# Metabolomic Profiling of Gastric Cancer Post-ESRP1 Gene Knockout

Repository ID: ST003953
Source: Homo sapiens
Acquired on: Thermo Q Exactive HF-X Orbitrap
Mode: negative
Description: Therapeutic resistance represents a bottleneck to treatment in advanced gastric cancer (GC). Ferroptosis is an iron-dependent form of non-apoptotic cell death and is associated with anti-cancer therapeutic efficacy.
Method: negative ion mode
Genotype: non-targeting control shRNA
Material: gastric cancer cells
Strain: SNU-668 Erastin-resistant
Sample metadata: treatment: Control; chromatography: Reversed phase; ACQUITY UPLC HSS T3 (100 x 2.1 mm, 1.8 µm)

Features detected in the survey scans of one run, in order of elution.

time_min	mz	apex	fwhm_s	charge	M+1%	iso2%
6.31	356.226	4.0e5	2	-	-	-
6.31	182.871	3.5e5	5	-	-	-
6.31	107.993	3.3e5	10	-	-	-
6.32	522.283	3.0e6	4	1	30	-
6.32	536.251	2.1e6	3	1	28	30
6.32	257.212	1.7e6	3	1	17	-
6.32	203.798	1.3e6	19	-	-	-
6.32	183.012	7.4e5	11	-	-	-
6.32	736.524	7.2e5	6	-	-	-
6.32	563.270	7.1e5	3	-	-	-
6.32	745.554	7.0e5	8	-	-	-
6.32	337.205	4.6e5	4	-	-	-
6.32	833.517	4.6e5	12	-	-	-
6.32	718.538	3.6e5	12	-	-	-
6.32	371.189	3.4e5	5	-	-	-
6.32	320.841	2.9e5	12	-	-	-
6.32	301.217	8.8e5	2	-	-	-
6.32	209.094	6.1e5	8	-	-	-
6.32	115.896	5.1e5	9	-	-	-
6.32	173.081	3.4e5	43	-	-	-
6.32	685.528	3.3e5	5	-	-	-
6.33	774.528	2.5e6	7	1	38	18
6.33	281.248	2.0e6	5	1	26	-
6.33	362.237	1.0e6	4	1	25	-
6.33	735.521	6.4e5	8	-	-	-
6.33	769.534	4.2e5	12	1	69	-
6.33	435.252	3.0e5	2	-	-	-
6.34	764.499	2.6e6	8	1	59	42
6.34	571.288	1.4e6	4	1	25	-
6.34	714.507	1.1e6	5	1	45	-
6.34	158.937	7.0e5	4	-	-	-
6.34	749.516	4.4e5	5	-	-	-
6.34	381.231	2.9e5	3	-	-	-
6.35	397.158	2.2e6	7	1	21	36
6.35	488.074	1.0e6	2	-	-	-
6.35	483.272	7.8e5	3	-	-	-
6.35	283.228	4.0e5	6	-	-	-
6.36	494.241	2.6e6	2	1	18	31
6.36	376.262	2.0e6	4	-	-	-
6.36	363.209	1.6e6	2	-	-	-
